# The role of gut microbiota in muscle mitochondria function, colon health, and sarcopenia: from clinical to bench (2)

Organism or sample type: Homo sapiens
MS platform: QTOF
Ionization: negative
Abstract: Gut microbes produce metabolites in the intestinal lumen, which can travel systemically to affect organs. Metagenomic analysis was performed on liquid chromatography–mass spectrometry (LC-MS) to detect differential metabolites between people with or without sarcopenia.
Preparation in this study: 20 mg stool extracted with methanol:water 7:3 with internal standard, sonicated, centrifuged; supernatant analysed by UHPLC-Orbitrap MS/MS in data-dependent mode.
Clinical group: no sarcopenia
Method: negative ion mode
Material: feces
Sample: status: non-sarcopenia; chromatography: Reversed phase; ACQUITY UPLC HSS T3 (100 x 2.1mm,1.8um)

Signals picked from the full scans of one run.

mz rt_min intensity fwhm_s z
426.102 6.20 4.4e2 2 -
539.311 6.20 4.4e2 6 -
216.880 6.20 3.9e2 17 -
507.294 6.20 3.1e2 14 -
270.048 6.20 1.3e3 12 -
405.263 6.20 1.1e3 3 -
465.285 6.20 7.9e2 4 -
394.243 6.20 5.7e2 8 -
441.242 6.20 4.9e2 3 -
983.990 6.20 3.5e2 45 -
255.159 6.20 3.0e2 3 -
129.092 6.21 5.1e2 5 -
411.237 6.22 5.7e2 11 -
499.916 6.22 2.9e2 9 -
367.222 6.22 2.6e2 4 -
375.071 6.23 9.2e2 17 -
393.266 6.23 6.5e2 2 -
541.285 6.23 3.8e2 3 -
243.899 6.24 1.0e3 12 -
593.332 6.24 6.6e2 40 1
249.015 6.24 6.2e2 5 -
473.326 6.24 5.5e2 5 -
501.319 6.24 4.7e2 6 -
552.306 6.24 3.1e2 3 -
359.076 6.25 9.6e2 4 -
493.313 6.25 9.1e2 25 1
253.144 6.25 6.9e2 2 -
159.045 6.25 5.7e2 2 -
336.136 6.25 5.5e2 6 -
300.159 6.25 8.0e2 3 -
363.156 6.25 5.7e2 3 -
437.253 6.25 2.7e2 4 -
299.185 6.26 1.0e3 5 -
455.263 6.26 5.4e2 29 -
153.868 6.26 4.0e2 5 -
419.139 6.27 6.1e2 2 -
270.077 6.28 6.2e2 3 -
127.007 6.30 8.7e2 3 -
604.308 6.30 7.4e2 4 1
521.118 6.30 5.8e2 3 -
601.333 6.30 4.7e2 4 -
577.289 6.30 4.6e2 3 -
539.089 6.30 3.9e2 3 -
481.280 6.30 3.0e2 8 -
503.156 6.30 2.8e2 2 -
335.131 6.30 1.3e3 3 -
179.086 6.30 1.1e3 3 -
479.112 6.30 7.7e2 3 -
187.064 6.30 6.3e2 3 -
481.109 6.30 5.1e2 3 -
521.079 6.30 4.9e2 3 -
327.126 6.30 4.6e2 4 -
583.991 6.30 4.1e2 3 3
581.994 6.30 4.0e2 2 -
363.138 6.30 3.8e2 2 -
337.129 6.30 3.7e2 2 -
257.175 6.30 3.6e2 4 -
157.054 6.31 5.8e2 3 -
541.098 6.31 4.6e2 2 -
341.195 6.31 4.2e2 5 -
941.490 6.31 3.7e2 2 -
483.294 6.31 3.4e2 17 -
409.189 6.31 2.5e2 4 -
477.284 6.33 5.7e2 4 -
539.312 6.34 3.7e2 3 -
862.398 6.34 2.5e2 4 -
222.830 6.35 4.3e2 17 -
553.318 6.35 5.2e2 5 -
325.202 6.36 3.8e2 3 -
101.002 6.37 2.6e2 8 -
193.816 6.37 2.6e2 2 -
393.194 6.38 4.9e2 4 -
224.826 6.38 3.6e2 10 -
78.959 6.38 3.6e2 9 -
195.771 6.38 3.5e2 4 -
463.305 6.39 9.7e2 4 -
119.947 6.39 3.3e2 8 -
319.165 6.39 3.1e2 4 -
257.175 6.39 2.9e2 5 -
481.280 6.39 2.9e2 5 -
241.144 6.40 5.3e2 10 -
373.168 6.40 5.6e2 10 -
596.306 6.40 4.4e2 3 -
567.298 6.40 3.9e2 4 -
327.217 6.41 1.0e3 4 -
211.000 6.41 3.1e2 7 -
211.076 6.42 9.0e2 3 -
365.196 6.42 7.0e2 10 -
448.305 6.42 3.8e2 5 -
103.977 6.42 2.9e2 5 -
529.867 6.42 2.8e2 6 -
256.060 6.43 3.0e2 2 -
258.818 6.44 2.7e2 3 -
263.129 6.45 1.3e3 3 -
141.128 6.45 8.6e2 37 -
193.816 6.45 3.5e2 17 -
485.305 6.45 3.5e2 11 -
201.108 6.46 4.1e2 3 -
319.165 6.46 3.0e2 5 -
389.087 6.47 6.1e2 8 -
